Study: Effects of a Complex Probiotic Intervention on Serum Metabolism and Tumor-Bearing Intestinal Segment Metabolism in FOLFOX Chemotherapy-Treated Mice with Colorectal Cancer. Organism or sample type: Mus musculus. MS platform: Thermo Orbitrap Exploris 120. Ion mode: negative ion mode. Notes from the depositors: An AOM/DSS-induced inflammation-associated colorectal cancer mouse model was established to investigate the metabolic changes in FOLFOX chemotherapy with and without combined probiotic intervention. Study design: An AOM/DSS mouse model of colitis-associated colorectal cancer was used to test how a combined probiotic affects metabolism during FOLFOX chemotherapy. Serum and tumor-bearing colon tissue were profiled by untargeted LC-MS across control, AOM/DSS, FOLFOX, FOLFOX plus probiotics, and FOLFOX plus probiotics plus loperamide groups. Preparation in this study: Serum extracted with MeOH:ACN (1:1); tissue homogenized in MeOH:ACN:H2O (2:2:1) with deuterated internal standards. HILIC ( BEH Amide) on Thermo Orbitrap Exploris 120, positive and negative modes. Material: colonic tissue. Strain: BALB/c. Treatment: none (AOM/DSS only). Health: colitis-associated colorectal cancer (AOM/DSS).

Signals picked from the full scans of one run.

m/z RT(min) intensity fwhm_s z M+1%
278.087 2.31 5.1e5 9 1 12
249.091 2.31 4.7e5 3 - -
180.027 2.31 1.4e5 17 - -
116.972 2.31 9.3e4 33 - -
190.071 2.31 9.3e4 4 - -
222.951 2.32 3.7e5 28 - -
260.077 2.32 1.8e5 9 - -
256.012 2.32 9.5e4 25 - -
570.281 2.32 9.0e4 3 - -
568.266 2.33 5.3e5 3 1 32
314.064 2.33 3.9e5 9 1 12
220.082 2.33 2.8e5 6 - -
119.035 2.33 2.6e5 7 - -
159.965 2.33 1.5e5 43 - -
251.103 2.34 6.0e5 3 1 11
256.058 2.34 5.8e5 7 1 10
231.134 2.34 5.3e5 4 - -
544.266 2.34 2.2e5 3 - -
227.139 2.34 1.9e5 6 - -
280.103 2.34 1.1e5 7 - -
174.067 2.34 9.7e4 5 - -
336.080 2.34 8.4e4 3 - -
316.112 2.34 8.0e4 3 - -
643.287 2.36 2.4e5 3 - -
215.028 2.36 2.4e5 3 - -
154.947 2.36 1.2e5 45 - -
212.053 2.36 1.0e5 3 - -
619.287 2.37 9.7e5 3 1 32
522.282 2.37 2.8e5 3 - -
258.074 2.37 9.2e4 3 - -
285.093 2.38 7.9e5 4 1 9
222.097 2.38 3.1e5 4 - -
495.271 2.38 2.5e5 4 1 25
206.045 2.38 2.1e5 14 - -
236.078 2.38 1.6e5 3 - -
117.055 2.38 9.9e4 4 - -
181.009 2.38 8.5e4 18 - -
188.082 2.39 3.7e5 5 - -
251.014 2.40 3.6e5 3 - -
99.006 2.40 2.9e5 36 - -
229.032 2.40 2.8e5 3 - -
253.092 2.40 2.0e5 3 - -
484.932 2.40 9.7e4 15 - -
193.071 2.40 9.2e4 3 - -
266.988 2.40 7.8e4 3 - -
225.055 2.40 7.8e4 3 - -
183.015 2.41 1.0e6 4 - -
267.992 2.41 1.3e5 3 - -
481.957 2.41 1.0e5 14 - -
150.015 2.41 8.2e4 16 - -
546.280 2.42 2.0e5 3 - -
262.954 2.42 1.3e5 18 - -
272.086 2.42 1.2e5 3 - -
609.275 2.42 1.2e5 3 - -
562.254 2.42 1.2e5 3 - -
203.999 2.44 5.5e5 20 1 11
286.002 2.44 2.3e5 20 - -
383.980 2.44 1.8e5 16 - -
365.030 2.44 1.7e5 13 1 29
368.005 2.44 1.2e5 13 - -
463.008 2.44 1.1e5 12 - -
171.997 2.44 1.0e5 9 - -
478.983 2.44 1.0e5 10 - -
361.988 2.44 9.0e4 13 - -
236.991 2.45 2.3e5 35 - -
301.979 2.45 2.0e5 18 - -
399.956 2.45 1.2e5 15 - -
465.983 2.45 1.2e5 13 - -
318.070 2.45 8.2e4 10 - -
253.216 2.46 1.0e6 155 - -
201.087 2.46 2.4e5 3 - -
173.093 2.46 2.2e5 3 - -
266.084 2.46 1.4e5 3 - -
112.040 2.46 1.0e5 30 - -
98.021 2.46 8.2e4 9 - -
327.217 2.47 7.0e5 5 1 22
597.303 2.47 5.5e5 3 - -
197.042 2.47 2.4e5 30 - -
390.212 2.47 1.3e5 3 - -
278.928 2.47 9.6e4 16 - -
201.124 2.48 9.1e5 3 1 10
329.232 2.48 7.8e5 4 1 19
246.074 2.48 7.4e5 3 1 11
306.082 2.48 6.1e5 3 1 27
262.048 2.48 4.0e5 3 - -
322.060 2.48 3.5e5 3 - -
249.048 2.48 3.5e5 3 - -
147.045 2.48 3.1e5 4 - -
404.061 2.48 2.5e5 3 - -
388.085 2.48 2.2e5 3 - -
309.057 2.48 2.2e5 3 - -
407.035 2.48 1.2e5 3 - -
204.063 2.48 1.1e5 3 - -
486.063 2.48 1.0e5 3 - -
286.102 2.48 9.3e4 5 - -
162.056 2.48 8.0e4 14 - -
583.323 2.49 1.0e6 3 - -
345.079 2.49 8.5e5 3 - -
364.086 2.49 6.5e5 3 - -
367.061 2.49 4.7e5 3 - -
